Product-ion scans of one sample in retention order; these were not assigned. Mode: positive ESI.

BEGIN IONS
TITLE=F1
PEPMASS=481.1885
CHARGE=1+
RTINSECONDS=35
84.081 8
91.889 6
129.102 19
129.107 6
277.127 6
297.250 7
300.329 5
301.125 7
319.137 7
363.000 6
396.914 6
428.871 6
455.351 6
481.189 100
END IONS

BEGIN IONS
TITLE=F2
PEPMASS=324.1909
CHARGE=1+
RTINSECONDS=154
70.065 3
72.081 2
84.081 2
86.097 4
120.081 4
124.076 11
126.092 4
154.084 2
163.087 10
164.070 3
166.086 2
181.097 100
182.101 9
211.106 17
230.117 6
244.134 7
272.128 14
273.131 2
289.155 6
290.139 6
324.190 28
END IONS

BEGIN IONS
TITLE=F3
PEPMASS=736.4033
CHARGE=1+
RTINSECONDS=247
289.120 3
306.147 9
307.150 2
353.230 65
354.233 11
406.163 100
407.166 29
END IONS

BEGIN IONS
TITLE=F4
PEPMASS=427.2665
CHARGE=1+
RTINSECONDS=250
62.982 1
69.070 1
85.101 1
89.060 1
91.888 1
101.060 3
107.086 1
121.102 1
123.081 1
133.065 1
144.004 1
165.070 2
167.086 1
193.102 6
209.096 1
221.133 2
231.117 1
254.107 1
266.154 35
282.149 5
310.118 3
328.129 28
329.132 5
348.160 3
366.170 2
384.181 2
410.135 1
427.267 100
END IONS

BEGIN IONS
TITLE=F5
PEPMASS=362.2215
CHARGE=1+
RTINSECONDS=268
194.097 12
208.076 6
209.108 4
210.092 14
211.095 2
235.087 13
291.149 100
292.153 25
293.167 3
345.196 3
362.223 18
END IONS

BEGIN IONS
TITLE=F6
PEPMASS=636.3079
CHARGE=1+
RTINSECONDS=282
79.055 6
88.997 7
91.889 4
107.049 4
109.045 9
122.060 5
164.921 6
180.004 4
266.098 4
280.150 5
292.077 15
294.129 43
295.133 12
296.145 10
297.148 4
306.129 9
308.145 100
309.148 25
350.191 4
374.153 4
418.181 4
422.141 4
436.191 14
437.195 5
438.207 37
439.211 9
573.241 14
574.247 4
END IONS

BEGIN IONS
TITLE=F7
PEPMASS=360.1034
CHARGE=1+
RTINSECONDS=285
67.055 3
81.070 4
91.888 3
95.086 4
108.045 43
109.048 2
109.101 3
111.044 2
123.024 13
136.040 14
177.070 4
196.076 16
197.077 26
198.080 2
214.067 100
215.070 14
304.113 2
332.108 7
360.103 51
END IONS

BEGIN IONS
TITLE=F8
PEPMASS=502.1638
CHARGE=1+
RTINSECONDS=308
91.889 8
94.895 4
97.065 3
109.045 10
109.101 4
120.045 4
131.034 4
171.095 4
230.079 70
231.082 8
242.079 14
251.048 5
263.049 12
292.076 9
294.129 6
308.145 41
309.149 5
321.676 4
334.124 5
336.109 5
342.090 18
352.137 5
355.650 5
366.187 13
379.670 4
470.138 100
471.141 37
502.165 6
END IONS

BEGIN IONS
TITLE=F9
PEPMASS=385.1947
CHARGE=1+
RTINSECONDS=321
69.070 2
91.890 3
95.086 3
95.125 2
97.101 3
98.099 3
109.101 5
123.117 3
135.081 3
139.871 2
149.133 3
266.154 4
276.205 3
277.179 10
317.206 100
318.210 20
END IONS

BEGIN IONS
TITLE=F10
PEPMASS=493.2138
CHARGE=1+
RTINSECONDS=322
105.034 2
108.045 3
110.060 62
111.064 4
120.045 40
121.048 4
123.024 100
124.028 7
136.040 3
164.035 5
165.091 8
180.102 4
185.077 6
197.077 5
213.071 9
214.067 9
241.066 20
242.070 3
269.061 12
270.064 3
288.922 3
295.113 19
296.116 5
313.124 10
320.108 10
332.108 3
360.103 36
361.107 8
END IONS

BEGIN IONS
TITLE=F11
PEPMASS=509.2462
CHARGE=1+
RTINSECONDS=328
71.049 4
90.977 5
92.050 4
94.065 32
95.086 4
120.045 11
123.024 100
124.028 8
164.107 3
180.081 8
197.077 21
198.072 36
199.076 8
213.072 4
241.066 7
269.061 30
270.065 3
288.118 3
295.113 29
296.117 7
304.114 13
313.124 19
314.127 4
316.114 6
337.274 6
344.087 3
344.108 92
345.112 28
END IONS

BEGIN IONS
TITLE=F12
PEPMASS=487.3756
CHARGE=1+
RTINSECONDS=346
90.977 8
95.086 6
103.003 4
149.096 5
194.925 4
390.430 5
421.268 12
487.376 100
END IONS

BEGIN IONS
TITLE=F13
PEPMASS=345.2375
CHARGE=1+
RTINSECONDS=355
345.112 1
345.194 1
345.238 100
345.281 1
END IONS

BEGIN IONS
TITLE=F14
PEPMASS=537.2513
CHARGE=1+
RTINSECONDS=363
73.041 6
89.060 8
89.954 7
91.888 10
97.065 8
102.902 8
134.908 8
160.925 7
207.264 10
443.928 9
475.040 7
478.235 13
537.251 100
END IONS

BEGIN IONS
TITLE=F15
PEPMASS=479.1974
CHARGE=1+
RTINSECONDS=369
81.070 2
165.091 10
343.222 100
344.226 20
345.238 20
END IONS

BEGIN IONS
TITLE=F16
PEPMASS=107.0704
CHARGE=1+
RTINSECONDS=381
60.017 36
67.042 41
70.066 60
75.007 39
80.050 62
81.045 66
82.882 43
88.076 100
89.060 78
91.054 59
91.890 42
END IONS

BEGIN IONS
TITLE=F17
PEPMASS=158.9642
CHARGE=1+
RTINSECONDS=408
64.978 3
86.096 2
87.055 3
90.977 100
102.092 6
112.112 4
END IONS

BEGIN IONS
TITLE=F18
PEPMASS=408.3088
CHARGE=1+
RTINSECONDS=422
81.019 100
89.060 6
94.026 37
95.034 3
95.086 2
97.065 3
99.044 2
108.042 8
122.058 6
123.066 2
133.086 2
136.074 11
137.082 2
150.089 15
155.011 4
164.105 11
165.018 2
178.121 12
192.136 8
195.123 2
206.152 11
220.168 2
221.175 19
236.162 3
248.162 3
250.178 53
251.182 8
266.173 12
END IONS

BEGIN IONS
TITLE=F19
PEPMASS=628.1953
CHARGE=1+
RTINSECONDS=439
73.047 75
91.057 95
103.952 6
149.045 9
167.056 13
170.005 6
175.215 5
223.064 68
224.067 9
225.043 32
226.043 6
268.979 14
281.052 15
285.010 65
286.010 11
297.083 10
299.062 44
300.062 7
301.060 7
303.022 12
355.070 100
356.070 31
359.028 27
371.100 31
372.103 10
533.252 6
534.532 7
586.851 6
END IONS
